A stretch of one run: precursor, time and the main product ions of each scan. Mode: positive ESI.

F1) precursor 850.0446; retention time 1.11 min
|n|Product m/z|int|
|-----|-----|-----|
|1|850.043|35|
|2|807.997|100|
|3|687.009|8|
|4|677.063|10|
|5|675.979|13|
|6|645.128|11|
|7|644.127|13|
|8|628.616|10|
|9|611.056|8|
|10|563.978|8|
|11|552.923|8|
|12|551.146|12|
|13|466.032|14|
|14|460.992|9|
|15|459.156|10|
|16|395.993|8|
|17|360.876|10|
|18|356.799|8|
|19|284.891|11|
|20|259.936|8|
|21|228.125|11|
|22|206.137|14|

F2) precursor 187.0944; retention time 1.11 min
|n|Product m/z|int|
|-----|-----|-----|
|1|187.096|100|
|2|170.058|11|
|3|158.958|12|
|4|146.060|33|
|5|145.963|3|
|6|142.123|12|
|7|141.961|13|
|8|126.094|10|
|9|125.976|7|
|10|118.065|21|

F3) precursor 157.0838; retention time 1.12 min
|n|Product m/z|int|
|-----|-----|-----|
|1|157.083|100|
|2|106.992|4|
|3|95.058|26|

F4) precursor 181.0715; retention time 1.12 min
|n|Product m/z|int|
|-----|-----|-----|
|1|181.073|100|
|2|165.111|29|
|3|163.965|7|
|4|163.073|8|
|5|161.937|5|
|6|159.967|6|
|7|154.986|5|
|8|141.955|12|
|9|138.066|14|
|10|124.036|1|
|11|118.963|7|
|12|103.074|7|
|13|97.970|8|

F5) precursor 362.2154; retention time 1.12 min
|n|Product m/z|int|
|-----|-----|-----|
|1|360.148|11|
|2|347.252|11|
|3|319.152|8|
|4|303.047|3|
|5|273.068|11|
|6|230.130|7|
|7|229.126|7|
|8|228.764|3|
|9|228.211|3|
|10|228.122|100|
|11|168.086|10|
|12|157.080|41|
|13|76.086|7|

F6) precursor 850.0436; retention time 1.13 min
|n|Product m/z|int|
|-----|-----|-----|
|1|850.048|33|
|2|809.010|28|
|3|808.003|100|
|4|740.826|10|
|5|675.971|10|
|6|656.006|12|
|7|655.971|20|
|8|584.006|10|
|9|563.963|42|
|10|543.961|14|
|11|523.959|10|
|12|503.949|11|
|13|411.943|12|
|14|388.979|8|
|15|364.027|11|
|16|345.910|12|
|17|345.057|11|
|18|306.858|11|
|19|286.892|16|
|20|271.925|10|
|21|228.123|37|
|22|226.917|9|

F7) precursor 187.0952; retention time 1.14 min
|n|Product m/z|int|
|-----|-----|-----|
|1|187.093|100|
|2|170.121|11|
|3|168.123|14|
|4|168.093|15|
|5|146.061|29|
|6|141.951|13|
|7|141.053|10|

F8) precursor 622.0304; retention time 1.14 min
|n|Product m/z|int|
|-----|-----|-----|
|1|622.028|100|
|2|540.005|11|
|3|499.979|3|
|4|480.974|4|
|5|475.986|3|
|6|414.991|3|
|7|413.984|3|
|8|394.976|3|
|9|394.945|3|
|10|393.974|11|
|11|373.951|3|
|12|371.981|4|
|13|349.969|4|
|14|302.009|4|
|15|289.938|3|
|16|274.939|3|
|17|250.908|3|
|18|247.933|4|
|19|229.939|3|
|20|227.926|3|
|21|206.138|6|
|22|188.953|3|

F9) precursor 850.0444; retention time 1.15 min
|n|Product m/z|int|
|-----|-----|-----|
|1|850.043|38|
|2|810.017|7|
|3|809.047|16|
|4|808.986|10|
|5|807.992|100|
|6|711.609|8|
|7|675.977|17|
|8|644.195|7|
|9|635.966|6|
|10|563.969|18|
|11|543.291|6|
|12|542.874|7|
|13|471.949|7|
|14|441.995|6|
|15|436.945|6|
|16|431.937|8|
|17|317.935|8|
|18|277.918|7|
|19|256.114|6|
|20|229.129|9|
|21|228.124|24|
|22|188.068|9|

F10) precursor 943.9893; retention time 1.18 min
|n|Product m/z|int|
|-----|-----|-----|
|1|943.985|100|
|2|801.044|3|
|3|783.086|6|
|4|761.841|4|
|5|700.009|9|
|6|637.831|9|
|7|635.821|4|
|8|433.253|11|
|9|428.777|7|
|10|422.001|7|
|11|228.121|22|

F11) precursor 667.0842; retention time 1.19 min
|n|Product m/z|int|
|-----|-----|-----|
|1|657.796|7|
|2|623.140|5|
|3|623.031|16|
|4|622.028|100|
|5|621.873|6|
|6|583.040|7|
|7|558.027|8|
|8|557.981|8|
|9|541.115|10|
|10|540.012|12|
|11|508.990|8|
|12|478.002|8|
|13|476.995|7|
|14|457.981|6|
|15|439.956|6|
|16|393.972|7|
|17|391.971|6|
|18|271.924|11|
|19|269.943|12|
|20|263.952|8|
|21|249.927|8|
|22|228.128|7|

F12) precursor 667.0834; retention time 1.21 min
|n|Product m/z|int|
|-----|-----|-----|
|1|623.030|29|
|2|622.029|100|
|3|559.017|4|
|4|557.960|12|
|5|523.997|11|
|6|485.983|10|
|7|477.987|8|
|8|475.980|7|
|9|461.999|11|
|10|449.988|9|
|11|411.982|6|
|12|395.015|9|
|13|393.972|7|
|14|366.864|4|
|15|347.954|8|
|16|333.938|6|
|17|331.973|8|
|18|307.950|6|
|19|290.928|6|
|20|242.051|10|
|21|237.235|4|
|22|228.121|16|

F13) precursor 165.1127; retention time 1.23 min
|n|Product m/z|int|
|-----|-----|-----|
|1|165.116|100|
|2|149.071|15|
|3|103.074|23|
|4|87.048|27|

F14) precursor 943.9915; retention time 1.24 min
|n|Product m/z|int|
|-----|-----|-----|
|1|943.992|100|
|2|908.948|8|
|3|878.049|8|
|4|852.413|7|
|5|849.349|7|
|6|800.875|3|
|7|584.804|5|
|8|513.992|8|
|9|370.160|8|
|10|368.909|13|
|11|228.120|10|

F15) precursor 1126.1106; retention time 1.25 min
|n|Product m/z|int|
|-----|-----|-----|
|1|1112.630|16|
|2|1033.100|18|
|3|963.477|20|
|4|950.943|15|
|5|944.071|26|
|6|943.987|28|
|7|923.009|24|
|8|922.016|63|
|9|909.641|16|
|10|876.123|27|
|11|859.969|16|
|12|797.319|16|
|13|711.305|22|
|14|616.808|15|
|15|228.126|38|
|16|208.097|20|
|17|206.105|49|
|18|205.098|100|
|19|204.850|18|
|20|204.053|23|
|21|189.072|20|
|22|188.071|70|

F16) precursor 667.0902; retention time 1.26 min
|n|Product m/z|int|
|-----|-----|-----|
|1|623.027|23|
|2|622.029|100|
|3|602.881|4|
|4|595.952|4|
|5|558.030|5|
|6|540.020|8|
|7|520.937|6|
|8|478.705|6|
|9|470.140|5|
|10|455.985|10|
|11|413.163|8|
|12|394.968|6|
|13|393.973|5|
|14|351.954|8|
|15|331.947|9|
|16|300.884|4|
|17|290.929|9|
|18|285.004|5|
|19|278.864|7|
|20|270.133|8|
|21|227.924|14|
|22|212.940|8|

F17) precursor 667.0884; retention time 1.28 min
|n|Product m/z|int|
|-----|-----|-----|
|1|650.976|5|
|2|623.044|32|
|3|622.029|100|
|4|558.028|6|
|5|541.022|5|
|6|540.013|13|
|7|519.997|6|
|8|494.008|7|
|9|484.007|10|
|10|476.000|7|
|11|455.995|10|
|12|413.970|10|
|13|402.072|6|
|14|398.034|6|
|15|373.966|9|
|16|371.965|7|
|17|362.042|5|
|18|300.837|10|
|19|294.826|11|
|20|289.942|6|
|21|262.897|5|
|22|157.068|8|

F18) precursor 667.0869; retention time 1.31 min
|n|Product m/z|int|
|-----|-----|-----|
|1|665.255|4|
|2|624.027|12|
|3|623.028|14|
|4|622.028|100|
|5|540.009|7|
|6|492.996|5|
|7|473.918|7|
|8|458.015|4|
|9|414.000|5|
|10|413.964|4|
|11|313.936|5|
|12|310.934|5|
|13|289.007|8|
|14|288.928|4|
|15|287.926|6|
|16|260.852|5|
|17|246.926|5|
|18|228.115|7|
|19|226.913|5|
|20|226.065|5|
|21|223.909|7|
|22|129.106|12|

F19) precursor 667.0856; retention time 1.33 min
|n|Product m/z|int|
|-----|-----|-----|
|1|624.043|10|
|2|623.031|13|
|3|622.172|7|
|4|622.031|100|
|5|610.068|5|
|6|540.005|18|
|7|539.962|5|
|8|479.080|8|
|9|477.985|6|
|10|456.009|7|
|11|422.975|5|
|12|418.946|8|
|13|413.978|6|
|14|393.975|5|
|15|351.012|7|
|16|331.977|7|
|17|331.958|7|
|18|309.950|6|
|19|268.925|5|
|20|242.072|5|
|21|229.925|9|
|22|203.056|6|

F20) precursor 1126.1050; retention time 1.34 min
|n|Product m/z|int|
|-----|-----|-----|
|1|1090.813|6|
|2|1087.156|5|
|3|1069.046|8|
|4|1061.725|6|
|5|943.990|17|
|6|923.029|24|
|7|921.998|46|
|8|921.915|6|
|9|904.741|6|
|10|847.027|8|
|11|791.908|6|
|12|601.963|7|
|13|526.818|5|
|14|509.992|3|
|15|434.259|8|
|16|228.122|17|
|17|226.104|8|
|18|208.091|13|
|19|206.102|9|
|20|205.100|100|
|21|188.072|71|

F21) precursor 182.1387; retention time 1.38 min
|n|Product m/z|int|
|-----|-----|-----|
|1|165.113|79|
|2|165.051|15|
|3|159.970|65|
|4|142.054|4|
|5|141.959|100|
|6|139.034|10|
|7|112.958|21|
|8|104.078|21|
|9|103.074|25|
|10|97.965|55|

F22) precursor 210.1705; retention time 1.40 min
|n|Product m/z|int|
|-----|-----|-----|
|1|210.169|100|
|2|195.118|17|
|3|193.143|16|
|4|192.098|11|
|5|163.106|11|
|6|150.116|19|
|7|149.095|16|
|8|95.084|12|

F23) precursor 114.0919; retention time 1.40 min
|n|Product m/z|int|
|-----|-----|-----|
|1|114.090|100|
|2|114.067|10|
|3|114.028|11|
|4|113.960|12|
|5|113.064|20|
|6|113.018|3|

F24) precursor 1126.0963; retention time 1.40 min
|n|Product m/z|int|
|-----|-----|-----|
|1|1120.925|6|
|2|992.892|3|
|3|977.915|12|
|4|950.143|2|
|5|923.018|8|
|6|922.006|70|
|7|921.886|3|
|8|887.107|9|
|9|834.622|4|
|10|832.891|9|
|11|656.782|10|
|12|599.701|22|
|13|544.935|13|
|14|384.967|6|
|15|228.119|14|
|16|206.178|13|
|17|206.107|25|
|18|205.098|100|
|19|203.051|15|
|20|202.905|11|
|21|198.107|10|
|22|188.074|71|

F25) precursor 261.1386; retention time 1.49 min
|n|Product m/z|int|
|-----|-----|-----|
|1|261.136|100|
|2|242.162|21|
|3|219.028|19|
|4|201.005|12|
|5|198.115|33|
|6|132.102|22|
|7|86.096|20|

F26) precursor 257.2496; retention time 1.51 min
|n|Product m/z|int|
|-----|-----|-----|
|1|257.246|64|
|2|239.151|100|
|3|233.003|9|
|4|195.119|30|
|5|182.981|22|
|6|179.954|12|
|7|175.143|19|
|8|169.015|11|
|9|160.955|19|

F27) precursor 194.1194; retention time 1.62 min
|n|Product m/z|int|
|-----|-----|-----|
|1|182.654|18|
|2|135.052|100|
|3|83.086|79|

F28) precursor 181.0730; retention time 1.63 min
|n|Product m/z|int|
|-----|-----|-----|
|1|181.074|100|
|2|165.112|8|
|3|159.969|9|
|4|141.958|33|
|5|139.965|15|
|6|139.042|9|
|7|115.981|3|
|8|103.074|6|
|9|97.965|7|

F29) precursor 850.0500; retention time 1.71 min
|n|Product m/z|int|
|-----|-----|-----|
|1|850.054|52|
|2|811.869|8|
|3|810.023|16|
|4|809.003|9|
|5|808.006|100|
|6|807.523|8|
|7|755.913|9|
|8|683.269|8|
|9|675.980|26|
|10|655.991|10|
|11|640.638|7|
|12|635.991|9|
|13|552.010|7|
|14|543.966|17|
|15|523.069|8|
|16|431.948|9|
|17|407.041|7|
|18|368.965|10|
|19|341.183|12|
|20|329.972|7|
|21|277.169|11|
|22|226.110|13|

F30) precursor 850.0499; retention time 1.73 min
|n|Product m/z|int|
|-----|-----|-----|
|1|850.052|28|
|2|811.981|7|
|3|808.992|17|
|4|808.005|100|
|5|785.509|10|
|6|754.364|9|
|7|752.052|7|
|8|714.837|9|
|9|711.725|6|
|10|695.993|14|
|11|677.970|6|
|12|662.209|7|
|13|635.991|5|
|14|595.912|8|
|15|564.099|10|
|16|563.979|7|
|17|540.797|11|
|18|401.929|13|
|19|319.937|12|
|20|250.231|7|
|21|228.128|10|
|22|226.099|6|

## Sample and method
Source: Homo sapiens
Mass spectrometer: maXis
Preparation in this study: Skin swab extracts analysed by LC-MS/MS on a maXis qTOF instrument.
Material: skin swab extract
Title: skin swabs
